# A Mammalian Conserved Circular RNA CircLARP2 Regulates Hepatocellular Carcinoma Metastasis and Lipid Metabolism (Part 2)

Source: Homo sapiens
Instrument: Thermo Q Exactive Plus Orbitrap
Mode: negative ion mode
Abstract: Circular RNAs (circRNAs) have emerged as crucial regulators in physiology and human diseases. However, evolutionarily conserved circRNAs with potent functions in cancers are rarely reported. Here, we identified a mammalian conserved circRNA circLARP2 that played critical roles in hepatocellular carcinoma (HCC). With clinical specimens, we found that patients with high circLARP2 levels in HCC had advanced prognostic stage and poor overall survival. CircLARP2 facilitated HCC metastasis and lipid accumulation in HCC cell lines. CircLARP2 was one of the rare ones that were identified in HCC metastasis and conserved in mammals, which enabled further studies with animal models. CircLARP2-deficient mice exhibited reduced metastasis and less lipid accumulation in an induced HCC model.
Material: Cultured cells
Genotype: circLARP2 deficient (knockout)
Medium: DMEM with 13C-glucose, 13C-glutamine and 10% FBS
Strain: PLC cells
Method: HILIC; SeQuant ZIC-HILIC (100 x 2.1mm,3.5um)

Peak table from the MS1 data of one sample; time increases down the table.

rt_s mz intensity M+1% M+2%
616 117.919 4.1e5 - -
616 156.981 3.4e5 - -
616 887.566 3.2e5 - -
616 646.856 2.7e5 13 35
616 113.926 2.0e5 - -
616 897.598 1.4e5 - -
617 724.873 6.1e5 16 8
617 132.868 5.0e5 - -
617 226.963 4.9e5 - -
617 792.860 3.8e5 - -
617 860.848 2.2e5 18 -
617 714.844 1.7e5 - -
617 889.573 1.7e5 - -
617 102.957 5.4e5 - -
617 161.045 2.1e5 - -
617 469.913 1.5e5 - -
618 888.568 2.2e5 - -
619 954.603 1.5e5 - -
619 818.629 4.8e5 68 22
619 821.639 2.4e5 49 54
619 831.672 1.5e5 50 93
619 886.616 2.4e5 62 26
620 134.047 2.0e5 - -
622 843.660 2.6e5 50 46
622 911.648 1.6e5 46 31
622 132.868 5.2e5 - -
622 148.061 5.9e5 - -
623 690.604 9.1e5 43 40
623 728.560 8.1e5 51 22
623 796.548 4.3e5 - -
623 694.618 4.1e5 42 70
623 776.550 3.3e5 64 66
623 731.570 2.2e5 - -
623 664.589 1.9e5 54 -
623 780.563 1.7e5 51 73
623 864.532 2.0e5 57 -
623 804.580 1.5e5 54 43
624 117.919 4.5e5 - -
624 797.551 2.3e5 - -
627 664.589 2.6e5 - -
627 668.602 1.5e5 - -
628 148.061 5.9e5 - -
628 118.030 3.8e5 - -
628 160.974 2.0e5 - -
629 132.942 2.9e5 - -
629 114.990 1.4e5 - -
630 362.938 2.4e5 - -
630 423.421 1.9e5 38 -
631 114.990 1.6e5 - -
631 132.868 6.0e5 - -
633 117.919 4.5e5 - -
633 469.913 2.7e5 - -
633 716.841 1.9e5 - -
633 854.674 1.7e5 62 -
633 118.030 4.1e5 - -
633 181.976 1.7e5 - -
633 864.707 1.3e5 53 88
633 402.894 8.1e5 - -
633 521.914 4.9e5 39 -
633 288.953 2.9e5 - -
633 356.940 2.8e5 - -
633 312.909 2.5e5 - -
633 860.694 2.3e5 58 60
633 454.927 2.3e5 - -
633 132.923 2.3e5 - -
633 589.901 4.4e5 - -
633 674.843 2.5e5 - -
633 188.903 2.3e5 - -
633 890.576 2.0e5 - -
633 566.900 1.8e5 - -
633 220.965 1.8e5 - -
633 918.807 1.6e5 - -
633 185.911 1.4e5 - -
634 334.906 8.7e5 13 -
634 129.976 6.5e5 - -
634 538.869 5.4e5 22 -
634 200.859 5.2e5 - -
634 222.841 3.3e5 - -
634 159.894 2.6e5 - -
634 430.925 2.6e5 23 -
634 215.921 2.0e5 - -
634 197.963 2.0e5 - -
634 590.902 1.9e5 - -
634 392.865 1.6e5 - -
634 294.950 1.5e5 - -
634 403.895 1.5e5 - -
635 102.957 7.8e5 - -
635 928.835 3.6e5 - -
635 104.954 3.1e5 - -
635 537.900 2.9e5 - -
635 492.915 2.5e5 - -
635 560.902 2.2e5 - -
635 742.832 2.1e5 - -
635 996.823 1.8e5 - -
635 296.890 1.7e5 - -
635 512.878 2.8e5 - -
635 850.819 2.2e5 24 30
635 648.854 2.2e5 - -
635 374.906 9.0e5 7 35
635 442.894 8.5e5 9 35
